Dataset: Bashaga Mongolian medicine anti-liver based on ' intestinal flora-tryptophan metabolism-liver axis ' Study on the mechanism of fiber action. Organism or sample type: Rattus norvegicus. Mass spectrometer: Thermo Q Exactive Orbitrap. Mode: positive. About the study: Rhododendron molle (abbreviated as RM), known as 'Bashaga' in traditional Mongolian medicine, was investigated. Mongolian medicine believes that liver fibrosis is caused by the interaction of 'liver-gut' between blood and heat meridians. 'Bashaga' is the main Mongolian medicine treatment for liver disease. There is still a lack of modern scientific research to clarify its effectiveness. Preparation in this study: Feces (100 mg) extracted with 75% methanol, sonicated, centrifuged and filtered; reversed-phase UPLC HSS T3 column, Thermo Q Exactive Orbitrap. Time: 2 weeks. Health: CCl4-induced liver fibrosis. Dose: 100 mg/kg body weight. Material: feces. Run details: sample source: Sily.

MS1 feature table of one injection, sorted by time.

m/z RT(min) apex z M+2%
497.360 10.45 4.9e6 1 -
442.307 10.45 4.1e6 - -
113.964 10.45 3.1e6 - -
394.316 10.45 3.1e6 1 -
457.368 10.45 3.0e6 1 -
132.531 10.45 2.9e6 - -
169.977 10.45 2.8e6 - -
111.021 10.49 3.8e7 - -
326.305 10.49 3.2e7 1 2
139.988 10.49 2.8e7 1 38
112.018 10.49 1.6e7 - -
181.014 10.49 5.4e6 1 40
111.522 10.49 3.6e6 - -
131.534 10.52 7.9e6 - -
415.357 10.52 3.0e6 1 -
455.350 10.52 2.9e6 1 -
295.263 10.56 2.0e7 1 -
721.488 10.59 3.1e6 2 -
451.318 10.59 2.7e6 1 -
677.462 10.63 5.3e6 2 -
417.299 10.63 3.8e6 - -
699.475 10.63 3.8e6 2 -
393.299 10.66 5.4e6 - -
409.346 10.66 4.6e6 1 -
427.357 10.66 4.1e6 - -
110.020 10.70 3.5e7 - -
375.325 10.70 2.0e7 1 -
393.336 10.70 8.1e6 1 -
182.985 10.70 5.2e6 - -
481.365 10.70 4.8e6 - -
633.436 10.73 1.1e7 2 -
655.449 10.73 9.0e6 2 -
256.263 10.73 5.2e6 - -
635.914 10.73 5.1e6 2 -
657.927 10.73 3.6e6 2 -
131.534 10.77 5.9e6 - -
448.294 10.77 5.2e6 - -
409.310 10.77 3.4e6 1 -
426.312 10.77 2.9e6 - -
611.423 10.80 1.8e7 2 -
613.901 10.80 8.6e6 2 -
313.273 10.80 2.8e6 - -
567.398 10.84 4.1e7 2 -
423.362 10.84 3.7e7 1 -
589.410 10.84 3.1e7 2 -
591.888 10.84 1.4e7 2 -
441.373 10.84 9.4e6 1 -
558.884 10.84 3.3e6 2 -
405.351 10.84 3.0e6 - -
305.247 10.84 2.8e6 - -
545.384 10.87 5.1e7 2 -
569.875 10.87 1.9e7 2 -
572.352 10.87 3.6e6 2 -
910.608 10.87 3.4e6 1 16
369.351 10.91 4.6e6 1 -
536.871 10.91 4.3e6 2 -
523.371 10.94 5.6e7 2 -
501.358 10.94 5.0e7 2 -
525.849 10.94 3.0e7 2 -
547.862 10.94 2.8e7 2 -
822.556 10.94 1.0e7 1 11
866.583 10.94 6.3e6 1 14
514.858 10.94 6.2e6 2 -
550.340 10.94 4.5e6 2 -
827.511 10.94 4.4e6 1 -
871.538 10.94 3.4e6 1 -
443.352 10.94 3.2e6 1 -
425.341 10.94 3.1e6 1 -
503.836 10.98 2.7e7 2 -
479.345 10.98 2.0e7 2 -
778.530 10.98 1.7e7 1 13
482.325 10.98 1.2e7 - -
112.018 10.98 8.5e6 - -
492.845 10.98 7.2e6 2 -
528.326 10.98 5.7e6 2 -
455.350 10.98 3.9e6 - -
690.478 11.01 3.8e7 1 10
734.504 11.01 2.2e7 1 11
984.682 11.01 1.3e7 1 16
989.637 11.01 8.7e6 1 18
739.459 11.01 7.8e6 1 11
783.485 11.01 5.5e6 1 15
594.366 11.01 2.6e6 - -
896.629 11.04 4.0e7 1 14
646.452 11.04 3.7e7 1 8
940.656 11.04 3.4e7 1 19
602.426 11.04 2.9e7 1 7
901.585 11.04 2.1e7 1 14
857.558 11.04 2.0e7 - -
945.611 11.04 1.9e7 1 18
695.433 11.04 1.4e7 1 8
651.407 11.04 1.3e7 1 8
607.381 11.04 1.2e7 1 7
558.400 11.04 8.0e6 1 -
470.832 11.04 7.0e6 2 -
357.300 11.04 6.5e6 - -
339.289 11.04 5.9e6 - -
563.355 11.04 5.5e6 1 -
393.351 11.04 4.6e6 1 -
265.252 11.04 3.2e6 - -
859.565 11.04 2.7e6 1 -
337.167 11.04 2.7e6 - -
499.339 11.08 9.1e6 1 -
411.362 11.08 6.5e6 1 -
311.258 11.08 5.0e6 1 -
497.360 11.08 3.4e6 1 -
279.232 11.08 2.8e6 - -
111.021 11.11 2.0e7 - -
459.810 11.11 8.0e6 2 -
459.347 11.11 5.9e6 1 -
852.603 11.15 4.4e7 1 14
110.020 11.15 2.2e7 - -
858.562 11.15 9.4e6 - -
462.287 11.15 4.5e6 2 -
808.577 11.18 5.6e7 1 13
764.551 11.18 5.0e7 1 11
481.823 11.18 2.1e7 1 -
813.532 11.18 1.8e7 1 13
769.506 11.18 1.5e7 1 12
506.314 11.18 6.1e6 2 -
483.365 11.18 5.9e6 - -
484.300 11.18 5.4e6 2 -
720.524 11.22 3.8e7 1 10
111.021 11.22 1.7e7 - -
270.279 11.22 4.2e6 - -
725.480 11.25 1.1e7 1 14
247.242 11.25 1.0e7 1 -
297.279 11.29 1.1e8 1 2
676.498 11.29 4.0e7 1 9
265.252 11.29 2.8e7 1 -
336.289 11.29 2.3e7 1 -
681.454 11.29 1.1e7 1 10
283.263 11.29 5.3e6 - -
315.289 11.29 3.8e6 1 -
632.472 11.32 2.4e7 1 10
637.428 11.32 6.7e6 1 8
483.381 11.32 3.3e6 1 -
588.447 11.36 2.0e7 1 7
544.421 11.36 1.2e7 1 6
593.402 11.36 5.7e6 1 -
804.603 11.36 5.0e6 1 -
591.459 11.36 4.3e6 1 -
569.477 11.36 3.2e6 - -
110.020 11.39 9.7e6 - -
549.376 11.39 6.9e6 1 6
760.577 11.39 4.3e6 1 -
500.394 11.39 3.3e6 1 -
716.551 11.43 4.8e6 1 -
313.273 11.46 1.5e7 1 -
335.255 11.46 1.4e7 1 -
299.258 11.46 6.3e6 - -
413.341 11.46 4.4e6 1 -
281.247 11.46 2.9e6 - -
273.257 11.46 2.7e6 - -
672.525 11.50 5.3e6 1 -
628.499 11.53 4.9e6 1 8
481.365 11.53 3.1e6 - -
584.473 11.57 2.9e6 1 -
328.321 11.60 2.4e7 1 -
540.447 11.60 3.1e6 1 -
468.321 11.64 9.3e6 1 4
446.339 11.64 6.5e6 1 -
284.295 11.64 3.2e6 - -
411.362 11.67 8.0e7 1 4
393.351 11.67 1.2e7 1 -
308.295 11.67 7.2e6 1 -
421.331 11.67 5.0e6 - -
217.195 11.67 3.7e6 1 -
189.164 11.67 3.6e6 - -
645.469 11.67 2.9e6 1 -
485.360 11.71 2.3e7 1 5
427.357 11.71 1.7e7 1 -
403.357 11.82 5.8e6 1 -
445.367 11.85 8.8e6 1 -
338.341 11.85 4.7e6 1 -
378.336 11.85 2.6e6 1 -
406.329 11.89 7.1e6 1 3
483.381 11.89 4.3e6 1 -
427.357 11.92 2.1e7 1 -
409.346 11.92 2.1e7 1 -
413.341 11.92 3.6e6 1 -
479.349 11.96 3.7e6 1 -
645.412 11.96 3.1e6 1 10
429.373 11.99 2.5e7 - -
430.379 11.99 1.5e7 1 5
340.284 11.99 3.3e6 1 -
615.459 12.03 2.8e6 1 -
459.347 12.17 2.2e7 1 11
482.337 12.17 6.1e6 - -
617.475 12.17 3.4e6 1 -
433.284 12.28 2.3e7 1 -
432.277 12.28 6.6e6 - -
417.253 12.28 3.5e6 - -
411.362 12.31 3.2e6 1 -
409.346 12.42 6.0e6 1 -
416.364 12.42 5.3e6 1 -
465.370 12.46 1.6e7 1 6
407.367 12.46 1.2e7 1 -
284.294 12.49 5.8e7 1 2
112.018 12.57 8.1e6 - -
110.020 12.60 3.9e6 - -
447.287 12.67 3.8e6 1 -
310.310 12.71 5.2e6 1 -
111.021 12.74 2.3e7 - -
139.988 12.74 1.8e7 - -
425.378 12.82 4.2e6 1 -
